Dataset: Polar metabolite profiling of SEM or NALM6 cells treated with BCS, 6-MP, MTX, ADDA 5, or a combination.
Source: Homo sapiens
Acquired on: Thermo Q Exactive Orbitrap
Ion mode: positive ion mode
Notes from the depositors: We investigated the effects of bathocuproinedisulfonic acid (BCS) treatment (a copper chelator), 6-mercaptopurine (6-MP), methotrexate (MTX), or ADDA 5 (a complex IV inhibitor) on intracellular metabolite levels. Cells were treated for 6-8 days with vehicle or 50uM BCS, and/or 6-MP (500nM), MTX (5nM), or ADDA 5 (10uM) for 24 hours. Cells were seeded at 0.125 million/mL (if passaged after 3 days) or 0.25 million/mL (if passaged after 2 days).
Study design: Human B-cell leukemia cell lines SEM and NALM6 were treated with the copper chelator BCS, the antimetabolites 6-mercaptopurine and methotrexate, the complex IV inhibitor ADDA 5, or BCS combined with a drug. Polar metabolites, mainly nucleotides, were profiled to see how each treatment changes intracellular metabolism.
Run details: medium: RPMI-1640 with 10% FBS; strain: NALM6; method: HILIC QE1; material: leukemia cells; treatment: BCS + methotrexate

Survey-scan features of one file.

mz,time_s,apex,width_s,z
301.066,649,5.4e4,21,-
365.082,651,5.4e5,31,-
190.034,651,3.6e5,39,-
537.038,651,3.4e5,26,-
377.082,651,2.0e5,20,-
319.077,651,1.9e5,18,-
189.050,651,1.7e5,36,-
147.028,651,1.5e5,42,-
446.093,651,1.5e5,13,-
314.108,651,1.3e5,16,-
231.061,651,1.3e5,41,-
238.038,651,1.2e5,13,-
320.108,651,1.2e5,23,-
434.092,651,1.0e5,24,-
227.066,651,7.9e4,52,-
289.066,651,7.7e4,36,-
255.008,651,7.3e4,28,-
354.103,651,7.0e4,7,-
291.082,651,6.4e4,16,-
290.268,651,6.1e4,83,-
274.055,651,4.9e4,13,-
247.056,653,6.5e5,21,-
344.108,653,4.3e5,15,1
225.071,653,2.7e5,31,-
208.045,653,2.6e5,42,-
244.045,653,2.2e5,13,-
172.024,653,2.1e5,65,-
240.050,653,1.8e5,11,-
386.080,653,1.5e5,20,-
211.018,653,1.3e5,28,-
207.061,653,1.3e5,55,-
302.098,653,9.3e4,15,-
88.112,653,8.6e4,72,-
267.118,653,7.5e4,54,-
122.060,653,5.0e4,33,-
228.975,654,5.1e5,16,-
598.000,654,2.4e5,21,1
230.970,654,2.2e5,18,-
338.071,654,2.0e5,16,-
115.964,654,1.3e5,20,-
360.053,654,1.0e5,20,-
349.017,654,8.1e4,13,-
261.071,654,7.1e4,13,-
160.983,654,6.4e4,10,-
301.991,654,5.9e4,8,-
437.091,654,5.8e4,26,-
204.086,654,5.1e4,10,-
336.103,654,4.7e4,13,-
164.067,656,4.5e5,20,-
158.986,656,4.1e5,15,-
270.001,656,4.0e5,15,-
198.017,656,3.3e5,16,-
199.015,656,2.2e5,18,-
195.025,656,1.9e5,18,-
271.997,656,1.6e5,15,-
157.988,656,1.6e5,20,-
200.012,656,1.1e5,15,-
226.975,656,1.1e5,15,-
229.973,656,8.8e4,15,-
538.040,656,8.6e4,29,-
477.002,656,8.3e4,7,-
141.051,656,7.8e4,20,-
166.064,656,6.2e4,15,-
311.002,656,5.7e4,8,-
117.959,656,5.0e4,13,-
354.987,656,4.8e4,15,-
139.988,658,7.3e5,8,-
307.077,658,6.8e5,16,1
125.084,658,6.0e5,15,-
169.977,658,5.5e5,7,-
123.040,658,3.1e5,20,-
182.077,658,8.7e4,24,-
213.035,658,8.3e4,16,-
236.051,658,7.8e4,11,-
263.050,658,5.6e4,10,-
355.098,658,5.3e4,13,-
313.143,658,4.9e4,13,-
618.072,659,9.9e4,18,-
366.066,661,1.1e5,75,-
157.994,661,4.4e4,10,-
154.097,663,1.6e5,65,-
229.199,663,6.7e4,99,-
260.185,663,4.8e4,31,-
164.084,663,4.6e4,11,-
505.079,663,4.0e4,7,-
88.021,663,3.9e4,15,-
118.079,664,2.4e5,44,-
380.093,664,7.8e4,10,-
313.118,664,5.3e4,108,-
125.084,666,6.5e5,13,-
203.150,666,1.1e5,29,-
100.082,666,7.9e4,15,-
202.108,666,7.7e4,114,-
265.066,666,7.5e4,15,-
124.099,666,5.8e4,16,-
182.081,666,4.0e4,16,-
590.089,667,1.8e5,13,-
199.107,667,1.6e5,90,-
110.071,667,9.3e4,83,-
277.102,667,8.2e4,13,-
